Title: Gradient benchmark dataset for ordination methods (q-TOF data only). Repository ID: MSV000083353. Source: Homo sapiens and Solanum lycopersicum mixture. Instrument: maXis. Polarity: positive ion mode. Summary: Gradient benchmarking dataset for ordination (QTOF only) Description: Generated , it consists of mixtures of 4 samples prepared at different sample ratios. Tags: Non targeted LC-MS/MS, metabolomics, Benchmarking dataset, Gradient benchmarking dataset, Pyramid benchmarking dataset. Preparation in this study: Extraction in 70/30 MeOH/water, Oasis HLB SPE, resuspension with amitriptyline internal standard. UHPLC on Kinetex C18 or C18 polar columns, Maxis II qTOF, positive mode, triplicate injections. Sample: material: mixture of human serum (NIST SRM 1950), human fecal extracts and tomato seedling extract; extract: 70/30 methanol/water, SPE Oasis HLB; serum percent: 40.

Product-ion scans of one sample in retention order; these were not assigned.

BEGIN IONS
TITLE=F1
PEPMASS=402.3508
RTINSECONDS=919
136.051 21
137.059 78
138.067 38
147.117 17
148.962 13
150.068 11
163.072 13
177.091 100
191.141 31
262.009 11
262.050 41
263.057 13
264.044 10
271.106 18
278.083 35
280.077 16
342.019 19
402.355 19
END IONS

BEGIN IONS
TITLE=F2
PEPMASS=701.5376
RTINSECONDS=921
125.021 4
184.076 4
299.230 3
323.261 4
401.265 100
402.270 24
495.271 3
698.547 8
699.515 4
699.556 3
701.531 87
END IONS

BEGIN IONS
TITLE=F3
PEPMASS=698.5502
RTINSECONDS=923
113.065 9
125.022 4
159.116 4
184.072 6
189.167 4
301.248 11
323.259 11
397.267 3
401.267 100
402.270 13
495.260 4
599.497 4
END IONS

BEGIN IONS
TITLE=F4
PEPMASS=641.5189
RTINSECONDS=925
97.104 10
113.060 5
145.064 7
181.085 5
195.099 7
239.099 5
323.256 15
341.244 9
346.315 5
641.515 100
END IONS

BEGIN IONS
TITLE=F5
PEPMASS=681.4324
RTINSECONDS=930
439.208 37
440.201 15
481.215 23
495.261 100
496.275 41
513.240 36
514.236 17
537.280 24
551.331 70
552.339 40
569.303 34
570.305 22
591.364 14
607.394 60
608.386 22
625.372 21
647.424 19
663.453 22
END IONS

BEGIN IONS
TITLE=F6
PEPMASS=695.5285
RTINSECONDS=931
121.098 5
125.018 5
189.175 5
197.074 6
229.194 5
233.076 6
294.240 5
301.255 13
321.243 54
322.240 9
401.220 6
401.269 30
513.256 6
555.286 5
569.294 7
625.362 8
681.422 5
695.528 100
END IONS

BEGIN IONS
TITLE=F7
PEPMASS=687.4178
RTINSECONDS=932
685.435 100
END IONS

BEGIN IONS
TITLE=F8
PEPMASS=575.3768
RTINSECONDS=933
123.978 4
124.007 4
144.990 11
149.130 9
209.056 50
210.057 11
242.246 5
261.220 6
293.150 4
321.177 6
334.238 42
335.179 4
352.262 14
475.352 100
476.359 21
487.386 4
573.488 5
575.373 6
END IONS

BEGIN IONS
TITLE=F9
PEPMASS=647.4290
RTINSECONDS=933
114.095 6
149.134 6
189.167 5
268.135 5
401.224 8
405.182 6
423.174 21
430.380 6
431.384 6
476.349 7
479.241 21
481.242 8
535.299 18
591.363 8
647.421 100
END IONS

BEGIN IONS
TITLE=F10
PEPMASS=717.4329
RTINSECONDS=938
123.042 9
340.284 8
402.289 24
414.303 15
415.301 14
416.306 18
417.307 8
497.282 30
613.348 8
655.391 10
669.406 94
670.407 56
671.413 14
687.418 22
702.401 100
703.404 49
704.408 19
715.541 9
END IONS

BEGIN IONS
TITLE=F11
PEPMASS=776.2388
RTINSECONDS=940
167.054 11
223.063 37
225.041 9
281.052 11
285.011 27
299.060 49
300.062 15
341.013 10
355.070 100
356.071 35
357.066 11
359.026 41
360.029 19
361.025 10
371.101 26
372.093 11
429.083 23
445.120 11
END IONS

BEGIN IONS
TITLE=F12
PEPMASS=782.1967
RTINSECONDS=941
167.054 5
184.074 23
223.063 6
225.064 6
299.057 5
300.062 5
301.057 8
355.071 6
356.071 10
357.070 18
358.071 5
359.071 5
360.034 4
361.028 6
371.104 5
702.421 4
779.597 4
782.185 100
END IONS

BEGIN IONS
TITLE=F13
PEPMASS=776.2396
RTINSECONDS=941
167.055 8
223.063 31
225.043 15
281.049 11
285.009 35
297.080 8
299.062 62
300.062 14
301.060 8
341.017 8
355.069 100
356.069 35
357.069 14
359.026 50
360.030 13
371.102 25
429.088 17
430.087 9
END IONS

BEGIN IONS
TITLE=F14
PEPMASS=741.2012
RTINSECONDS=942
149.044 13
167.057 36
225.044 34
239.094 34
281.053 39
299.062 100
300.061 25
341.018 24
344.977 31
355.068 24
359.030 47
360.028 25
415.042 17
416.036 14
461.289 16
535.301 14
647.422 21
739.547 33
END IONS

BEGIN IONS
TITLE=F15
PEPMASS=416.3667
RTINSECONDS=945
90.978 4
119.083 9
150.070 16
151.075 100
152.080 17
177.091 7
191.102 15
192.114 7
205.121 5
416.365 14
END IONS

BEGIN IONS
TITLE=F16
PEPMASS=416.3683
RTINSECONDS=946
122.072 4
150.066 15
151.075 100
152.080 12
164.082 4
177.091 5
191.108 21
416.365 11
END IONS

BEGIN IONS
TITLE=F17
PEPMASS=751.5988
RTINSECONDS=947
149.132 5
161.133 5
175.152 8
195.138 9
201.170 4
203.175 4
207.137 5
209.153 7
215.174 7
221.153 5
243.213 8
321.256 5
339.268 10
340.271 5
357.278 100
358.283 30
359.289 19
627.463 7
END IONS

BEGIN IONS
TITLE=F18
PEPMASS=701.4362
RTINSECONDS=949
119.086 2
125.139 1
139.147 1
149.129 1
163.105 1
181.085 2
184.074 5
220.223 1
225.041 2
355.057 2
417.211 2
643.524 2
698.549 1
699.441 2
699.526 3
699.612 2
701.429 100
END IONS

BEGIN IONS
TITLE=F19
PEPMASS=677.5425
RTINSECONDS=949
323.251 8
377.264 100
378.267 16
401.268 5
439.192 7
493.253 15
495.261 19
549.313 40
550.287 6
550.320 12
551.324 26
605.384 31
606.386 11
607.396 22
661.436 17
662.442 6
675.541 5
677.533 51
END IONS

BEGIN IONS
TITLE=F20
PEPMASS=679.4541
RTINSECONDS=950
119.085 12
377.268 100
378.271 30
437.189 10
439.202 11
493.250 41
495.266 27
496.267 9
549.315 59
550.313 17
551.323 24
552.333 12
605.380 48
606.378 26
607.390 15
661.433 28
662.444 14
677.531 60
END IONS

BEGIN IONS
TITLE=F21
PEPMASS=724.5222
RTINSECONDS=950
493.241 4
495.273 10
496.272 6
549.317 7
550.313 5
551.325 11
552.335 4
553.330 4
605.373 12
606.381 6
607.399 7
661.439 15
662.440 7
663.459 4
679.446 5
680.451 4
685.435 100
686.442 28
END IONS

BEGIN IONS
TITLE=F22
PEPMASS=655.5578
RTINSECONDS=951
82.073 5
95.050 7
101.095 5
113.059 18
242.028 6
277.250 100
278.253 15
295.261 52
296.266 7
337.259 7
375.249 6
END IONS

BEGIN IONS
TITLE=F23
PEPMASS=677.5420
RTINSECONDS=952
377.211 6
377.265 100
378.269 21
401.269 11
439.197 8
493.248 24
494.225 5
494.258 7
495.259 13
549.311 45
550.310 16
551.330 14
575.498 8
605.375 41
606.381 8
607.396 6
661.433 16
677.539 68
END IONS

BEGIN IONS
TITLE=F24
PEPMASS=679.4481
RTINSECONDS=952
377.266 100
378.272 42
401.269 14
439.198 27
493.250 35
494.252 22
495.264 31
496.269 14
511.256 28
549.311 54
550.320 25
551.327 35
605.374 48
606.377 17
607.391 21
608.393 15
661.431 32
677.534 71
END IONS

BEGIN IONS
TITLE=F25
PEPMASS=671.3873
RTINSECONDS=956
80.943 3
109.104 3
123.040 4
158.083 4
213.062 3
215.188 3
258.963 3
277.239 3
279.243 3
293.161 3
309.237 4
310.239 3
339.273 6
396.288 3
414.308 6
415.302 4
671.383 100
END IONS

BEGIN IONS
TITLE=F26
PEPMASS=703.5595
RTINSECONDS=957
403.283 26
404.278 5
671.395 3
701.431 100
701.532 4
701.601 5
END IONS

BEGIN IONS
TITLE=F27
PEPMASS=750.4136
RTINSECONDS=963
175.135 4
342.265 4
439.232 4
693.348 4
709.260 5
709.380 100
710.388 45
711.379 42
712.389 22
713.418 4
END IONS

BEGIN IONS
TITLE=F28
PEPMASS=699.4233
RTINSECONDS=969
97.061 4
123.042 3
173.148 3
245.068 4
285.012 4
321.256 4
339.147 3
401.271 5
419.214 4
419.251 5
437.200 3
629.492 4
697.384 4
697.444 5
697.541 27
699.413 100
END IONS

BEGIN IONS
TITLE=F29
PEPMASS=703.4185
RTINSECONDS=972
293.089 3
483.229 10
484.230 7
631.322 4
645.372 8
646.373 4
647.361 3
671.381 100
672.382 51
673.386 8
685.401 11
686.377 5
700.422 6
701.428 24
701.544 3
END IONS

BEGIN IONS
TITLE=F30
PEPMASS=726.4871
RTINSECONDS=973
535.230 3
535.300 8
552.325 3
591.356 11
592.362 3
647.422 32
648.427 13
685.357 5
685.434 100
686.444 47
687.351 3
687.439 12
END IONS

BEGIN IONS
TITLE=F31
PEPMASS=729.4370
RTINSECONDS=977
243.126 5
440.167 4
535.307 7
591.358 9
611.397 3
647.411 12
648.423 11
649.439 4
683.413 31
684.430 7
685.434 100
686.439 97
687.310 3
687.443 15
688.451 4
727.561 4
727.616 4
727.672 4
END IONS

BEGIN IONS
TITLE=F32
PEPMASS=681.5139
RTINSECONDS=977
253.150 19
322.222 15
365.165 18
393.683 17
401.263 100
403.276 78
495.264 43
497.279 16
551.249 16
551.330 34
606.375 25
607.380 19
621.473 32
622.478 22
663.440 18
679.394 20
681.511 99
END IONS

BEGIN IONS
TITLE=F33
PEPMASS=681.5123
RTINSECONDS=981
401.266 100
402.266 22
403.259 3
495.265 4
551.327 3
681.509 71
END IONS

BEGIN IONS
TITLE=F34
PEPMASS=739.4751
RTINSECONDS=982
82.948 3
123.045 3
125.024 5
311.144 4
401.266 44
402.271 12
403.277 3
681.504 100
682.512 41
683.513 9
END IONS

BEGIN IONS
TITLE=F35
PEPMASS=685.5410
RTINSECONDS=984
123.040 27
196.106 13
323.253 37
324.258 19
385.269 21
401.266 80
402.270 100
403.265 37
414.295 22
573.472 15
625.520 17
626.533 14
682.506 66
683.424 11
683.516 76
683.633 12
END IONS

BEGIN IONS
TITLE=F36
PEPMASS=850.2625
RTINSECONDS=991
167.055 8
223.063 19
225.044 8
281.053 11
285.011 28
297.083 9
299.060 39
300.061 18
355.070 100
356.071 36
357.067 21
359.026 32
360.032 12
361.028 10
371.102 21
373.083 9
429.087 20
430.092 13
END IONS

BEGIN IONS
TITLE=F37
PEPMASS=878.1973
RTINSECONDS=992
137.004 7
211.018 13
359.055 39
360.054 14
361.053 6
433.077 33
434.087 6
435.075 14
467.100 47
468.103 15
469.098 8
470.102 9
541.120 100
542.119 47
543.114 39
544.118 21
615.140 10
617.154 7
END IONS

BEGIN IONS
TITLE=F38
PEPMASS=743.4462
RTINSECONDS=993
181.088 5
195.060 6
240.018 6
397.145 7
685.411 7
702.401 9
739.537 9
740.552 17
741.462 13
741.539 11
741.575 14
743.440 100
END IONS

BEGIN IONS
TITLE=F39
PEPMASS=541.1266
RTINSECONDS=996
165.048 4
179.068 7
256.264 16
257.263 11
283.263 14
284.294 7
285.038 4
295.155 5
299.068 5
301.061 6
311.285 17
541.119 100
END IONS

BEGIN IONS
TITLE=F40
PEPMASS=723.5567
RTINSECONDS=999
123.039 5
361.262 7
362.276 4
439.218 4
445.295 38
446.297 14
495.269 12
551.321 8
573.473 6
594.448 5
607.383 6
685.436 80
686.443 16
721.395 5
723.556 100
END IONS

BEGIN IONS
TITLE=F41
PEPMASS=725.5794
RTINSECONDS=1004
323.197 3
361.269 4
363.283 6
457.217 3
685.297 3
685.339 6
685.433 100
686.441 58
687.445 9
723.555 15
END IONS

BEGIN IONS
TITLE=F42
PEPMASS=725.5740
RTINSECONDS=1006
123.045 4
148.995 4
181.089 4
551.322 3
605.383 3
647.408 4
657.517 4
661.449 3
665.541 3
685.324 4
685.436 100
686.437 38
687.400 3
687.443 6
723.552 15
725.567 91
END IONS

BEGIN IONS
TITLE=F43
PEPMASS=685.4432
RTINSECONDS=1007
205.107 2
215.036 2
240.100 2
417.291 2
611.568 2
685.437 100
END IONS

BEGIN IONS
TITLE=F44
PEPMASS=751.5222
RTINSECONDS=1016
125.018 4
226.953 4
237.109 4
327.222 5
401.265 45
402.268 23
403.281 10
623.502 4
683.522 100
684.522 57
685.464 5
685.524 12
687.526 4
709.381 11
710.376 6
711.378 6
749.531 4
END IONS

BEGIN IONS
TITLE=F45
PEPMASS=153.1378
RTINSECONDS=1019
96.080 12
98.086 12
111.093 20
125.107 12
153.137 100
END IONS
